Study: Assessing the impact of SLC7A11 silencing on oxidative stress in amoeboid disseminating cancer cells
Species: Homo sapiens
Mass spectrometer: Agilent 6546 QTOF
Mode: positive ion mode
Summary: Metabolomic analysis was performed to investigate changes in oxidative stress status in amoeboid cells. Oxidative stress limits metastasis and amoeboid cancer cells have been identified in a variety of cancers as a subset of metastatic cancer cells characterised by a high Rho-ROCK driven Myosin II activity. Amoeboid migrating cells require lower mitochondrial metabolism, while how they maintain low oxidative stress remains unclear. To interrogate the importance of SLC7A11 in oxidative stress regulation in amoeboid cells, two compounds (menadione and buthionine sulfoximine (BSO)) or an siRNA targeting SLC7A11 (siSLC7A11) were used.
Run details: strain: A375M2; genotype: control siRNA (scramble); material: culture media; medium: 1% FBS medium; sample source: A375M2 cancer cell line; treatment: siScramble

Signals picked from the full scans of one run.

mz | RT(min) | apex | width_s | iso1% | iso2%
397.108 | 7.97 | 2.1e4 | 9 | - | -
320.077 | 7.97 | 1.2e4 | 8 | - | -
578.150 | 7.97 | 1.1e4 | 9 | - | -
611.017 | 7.97 | 1.0e4 | 8 | 35 | -
599.919 | 7.97 | 9.2e3 | 10 | - | -
798.075 | 7.97 | 7.8e3 | 7 | - | -
200.090 | 7.97 | 7.7e3 | 8 | - | -
204.050 | 7.97 | 6.8e3 | 6 | - | -
120.050 | 7.97 | 6.7e3 | 13 | - | -
830.940 | 7.97 | 6.6e3 | 7 | - | -
120.034 | 7.97 | 6.0e3 | 11 | - | -
758.981 | 7.97 | 5.5e3 | 10 | - | -
605.001 | 7.97 | 5.2e3 | 8 | - | -
101.038 | 7.99 | 2.3e4 | 12 | - | -
391.091 | 7.99 | 1.7e4 | 10 | 25 | -
429.974 | 7.99 | 1.4e4 | 9 | - | -
120.264 | 7.99 | 1.1e4 | 11 | - | -
150.062 | 7.99 | 1.0e4 | 10 | - | -
540.191 | 7.99 | 8.8e3 | 9 | 48 | -
456.824 | 7.99 | 8.8e3 | 16 | - | -
572.134 | 7.99 | 8.2e3 | 9 | - | -
676.748 | 7.99 | 5.6e3 | 10 | - | -
451.139 | 8.01 | 1.4e4 | 5 | - | -
484.005 | 8.01 | 1.2e4 | 4 | - | -
283.070 | 8.01 | 9.7e3 | 5 | - | -
440.859 | 8.01 | 8.3e3 | 14 | - | -
665.049 | 8.01 | 6.0e3 | 4 | - | -
495.117 | 8.01 | 5.6e3 | 8 | - | -
654.765 | 8.01 | 5.5e3 | 12 | - | -
407.163 | 8.02 | 2.9e4 | 4 | 33 | 17
116.033 | 8.02 | 2.1e4 | 5 | - | -
505.170 | 8.02 | 2.0e4 | 5 | - | -
106.072 | 8.02 | 1.8e4 | 11 | - | -
160.095 | 8.02 | 1.6e4 | 6 | - | -
462.022 | 8.02 | 1.5e4 | 5 | - | -
224.087 | 8.02 | 1.5e4 | 9 | - | -
445.122 | 8.02 | 1.4e4 | 5 | 30 | -
106.064 | 8.02 | 1.3e4 | 12 | - | -
477.989 | 8.02 | 1.3e4 | 5 | - | -
113.059 | 8.02 | 1.1e4 | 6 | - | -
156.101 | 8.02 | 1.0e4 | 5 | - | -
675.931 | 8.02 | 8.4e3 | 9 | - | -
418.057 | 8.02 | 7.9e3 | 9 | - | -
112.075 | 8.02 | 7.9e3 | 5 | - | -
174.111 | 8.02 | 7.3e3 | 6 | - | -
429.145 | 8.02 | 6.7e3 | 5 | - | -
934.373 | 8.02 | 6.2e3 | 5 | - | -
681.130 | 8.02 | 6.2e3 | 4 | - | -
719.077 | 8.02 | 6.0e3 | 3 | - | -
697.911 | 8.02 | 5.9e3 | 4 | - | -
153.051 | 8.02 | 5.8e3 | 9 | - | -
637.984 | 8.02 | 5.6e3 | 5 | - | -
112.036 | 8.02 | 5.3e3 | 8 | - | -
456.006 | 8.04 | 3.7e4 | 9 | 11 | -
128.001 | 8.04 | 1.8e4 | 9 | - | -
653.134 | 8.04 | 1.6e4 | 6 | 33 | -
418.048 | 8.04 | 1.5e4 | 9 | 31 | -
631.968 | 8.04 | 1.5e4 | 9 | - | -
440.039 | 8.04 | 1.4e4 | 9 | - | -
675.113 | 8.04 | 1.3e4 | 5 | 23 | -
499.153 | 8.04 | 1.3e4 | 4 | - | -
653.949 | 8.04 | 1.0e4 | 9 | - | -
691.080 | 8.04 | 9.7e3 | 5 | - | -
259.066 | 8.04 | 9.5e3 | 9 | - | -
458.686 | 8.04 | 9.0e3 | 5 | 44 | -
418.062 | 8.04 | 8.0e3 | 6 | - | -
467.691 | 8.04 | 7.6e3 | 7 | 72 | -
621.082 | 8.04 | 6.8e3 | 5 | - | -
697.097 | 8.04 | 6.7e3 | 5 | - | -
130.085 | 8.04 | 6.3e3 | 7 | - | -
637.048 | 8.04 | 6.0e3 | 5 | - | -
616.001 | 8.04 | 5.9e3 | 8 | - | -
260.070 | 8.04 | 5.7e3 | 6 | - | -
889.024 | 8.04 | 5.2e3 | 6 | - | -
609.988 | 8.06 | 1.6e4 | 8 | - | -
471.972 | 8.06 | 1.3e4 | 10 | - | -
150.076 | 8.06 | 8.7e3 | 5 | - | -
512.151 | 8.06 | 6.2e3 | 8 | - | -
669.913 | 8.06 | 5.8e3 | 9 | - | -
867.042 | 8.06 | 5.5e3 | 6 | - | -
192.063 | 8.06 | 5.3e3 | 18 | - | -
411.220 | 8.07 | 3.4e4 | 7 | 18 | -
371.201 | 8.07 | 9.5e3 | 12 | - | -
174.147 | 8.07 | 8.3e3 | 4 | - | -
180.061 | 8.07 | 6.6e3 | 6 | - | -
200.057 | 8.07 | 5.5e3 | 11 | - | -
597.239 | 8.07 | 5.5e3 | 7 | - | -
471.107 | 8.07 | 5.3e3 | 6 | - | -
261.088 | 8.09 | 2.6e4 | 9 | - | -
433.202 | 8.09 | 1.6e4 | 6 | 26 | -
100.075 | 8.09 | 1.4e4 | 7 | - | -
267.093 | 8.09 | 1.3e4 | 5 | - | -
341.910 | 8.09 | 5.4e3 | 6 | - | -
209.126 | 8.11 | 1.2e4 | 9 | - | -
199.070 | 8.11 | 1.1e4 | 12 | - | -
647.935 | 8.11 | 7.6e3 | 9 | - | -
150.021 | 8.11 | 7.1e3 | 7 | - | -
182.077 | 8.11 | 5.8e3 | 5 | - | -
496.184 | 8.11 | 5.7e3 | 9 | - | -
595.251 | 8.11 | 5.3e3 | 9 | - | -
302.157 | 8.12 | 7.9e3 | 5 | - | -
405.171 | 8.12 | 7.6e3 | 6 | - | -
156.064 | 8.12 | 7.5e3 | 36 | - | -
169.132 | 8.12 | 7.3e3 | 4 | - | -
383.189 | 8.14 | 3.6e4 | 9 | 17 | -
277.092 | 8.14 | 1.1e4 | 5 | - | -
269.109 | 8.14 | 6.5e3 | 8 | - | -
217.103 | 8.14 | 6.2e3 | 22 | - | -
155.080 | 8.14 | 6.0e3 | 8 | - | -
329.075 | 8.14 | 5.3e3 | 15 | - | -
209.090 | 8.16 | 3.0e4 | 38 | - | -
276.129 | 8.16 | 1.9e4 | 4 | - | -
174.020 | 8.16 | 9.8e3 | 6 | - | -
305.096 | 8.16 | 8.6e3 | 13 | - | -
396.882 | 8.16 | 6.1e3 | 13 | - | -
307.094 | 8.16 | 5.9e3 | 5 | - | -
321.142 | 8.17 | 2.5e4 | 5 | - | -
102.090 | 8.17 | 2.1e4 | 6 | - | -
485.354 | 8.17 | 1.7e4 | 5 | 34 | -
247.072 | 8.17 | 1.6e4 | 11 | - | -
184.005 | 8.17 | 1.2e4 | 5 | - | -
132.010 | 8.17 | 1.2e4 | 5 | - | -
253.080 | 8.17 | 1.0e4 | 7 | - | -
291.036 | 8.17 | 8.4e3 | 6 | - | -
460.982 | 8.17 | 6.9e3 | 7 | - | -
123.116 | 8.17 | 6.7e3 | 4 | - | -
521.331 | 8.17 | 6.4e3 | 4 | - | -
273.093 | 8.17 | 5.9e3 | 8 | - | -
150.054 | 8.17 | 5.1e3 | 12 | - | -
130.064 | 8.19 | 1.7e4 | 6 | - | -
309.153 | 8.19 | 8.0e3 | 6 | - | -
250.150 | 8.19 | 7.1e3 | 5 | - | -
195.121 | 8.19 | 6.3e3 | 15 | - | -
174.876 | 8.19 | 5.5e3 | 25 | - | -
110.059 | 8.19 | 5.1e3 | 35 | - | -
352.932 | 8.19 | 5.1e3 | 15 | - | -
134.059 | 8.21 | 2.3e4 | 10 | 13 | -
469.005 | 8.21 | 1.3e4 | 37 | - | -
247.105 | 8.21 | 1.2e4 | 9 | - | -
395.143 | 8.21 | 7.1e3 | 7 | - | -
352.943 | 8.21 | 7.0e3 | 10 | - | -
277.944 | 8.21 | 5.5e3 | 13 | - | -
341.130 | 8.21 | 5.4e3 | 12 | - | -
363.114 | 8.21 | 5.2e3 | 6 | - | -
275.100 | 8.22 | 8.8e3 | 12 | - | -
161.017 | 8.22 | 7.1e3 | 9 | - | -
210.093 | 8.22 | 5.8e3 | 24 | - | -
374.927 | 8.22 | 5.1e3 | 10 | - | -
327.152 | 8.24 | 3.1e4 | 7 | - | -
144.064 | 8.24 | 1.9e4 | 6 | - | -
249.122 | 8.24 | 1.2e4 | 8 | - | -
122.059 | 8.24 | 9.0e3 | 10 | - | -
376.891 | 8.24 | 8.3e3 | 42 | - | -
123.067 | 8.24 | 8.0e3 | 8 | - | -
160.074 | 8.24 | 6.2e3 | 11 | - | -
116.033 | 8.24 | 6.1e3 | 5 | - | -
410.815 | 8.24 | 6.0e3 | 41 | - | -
317.110 | 8.26 | 3.7e4 | 5 | 20 | -
151.061 | 8.26 | 1.9e4 | 8 | - | -
376.114 | 8.26 | 1.9e4 | 11 | 23 | -
106.064 | 8.26 | 9.2e3 | 9 | - | -
200.928 | 8.26 | 5.8e3 | 43 | - | -
231.111 | 8.26 | 5.5e3 | 8 | - | -
358.104 | 8.27 | 2.6e4 | 7 | 19 | -
201.067 | 8.27 | 2.3e4 | 13 | - | -
374.902 | 8.27 | 1.4e4 | 44 | - | -
647.045 | 8.27 | 1.2e4 | 7 | - | -
158.026 | 8.27 | 1.1e4 | 13 | - | -
287.067 | 8.27 | 9.7e3 | 13 | - | -
669.026 | 8.27 | 7.5e3 | 7 | - | -
477.098 | 8.27 | 7.0e3 | 6 | - | -
212.036 | 8.27 | 6.3e3 | 13 | - | -
471.083 | 8.29 | 8.3e3 | 13 | - | -
158.968 | 8.29 | 6.9e3 | 40 | - | -
248.064 | 8.29 | 5.2e3 | 10 | - | -
372.868 | 8.31 | 8.7e3 | 43 | - | -
626.763 | 8.31 | 5.4e3 | 13 | - | -
198.939 | 8.32 | 2.0e4 | 42 | - | -
181.095 | 8.32 | 1.7e4 | 18 | - | -
218.888 | 8.32 | 1.1e4 | 25 | - | -
246.933 | 8.32 | 1.0e4 | 41 | - | -
258.168 | 8.32 | 1.0e4 | 8 | - | -
394.107 | 8.32 | 6.4e3 | 9 | - | -
434.842 | 8.34 | 1.3e4 | 56 | - | -
239.965 | 8.34 | 9.2e3 | 41 | - | -
132.101 | 8.34 | 8.3e3 | 12 | - | -
102.925 | 8.36 | 3.2e4 | 40 | - | -
144.101 | 8.36 | 1.5e4 | 17 | - | -
302.890 | 8.37 | 5.9e3 | 39 | - | -
218.938 | 8.39 | 1.3e4 | 41 | - | -
510.190 | 8.39 | 1.2e4 | 7 | 46 | -
141.101 | 8.39 | 1.1e4 | 5 | - | -
176.090 | 8.39 | 7.5e3 | 11 | - | -
282.891 | 8.39 | 6.5e3 | 25 | - | -
597.241 | 8.39 | 5.8e3 | 10 | - | -
490.989 | 8.39 | 5.3e3 | 10 | - | -
160.041 | 8.39 | 5.2e3 | 11 | - | -
162.075 | 8.41 | 7.4e3 | 8 | - | -
218.909 | 8.41 | 7.0e3 | 39 | - | -
396.889 | 8.41 | 6.3e3 | 13 | - | -
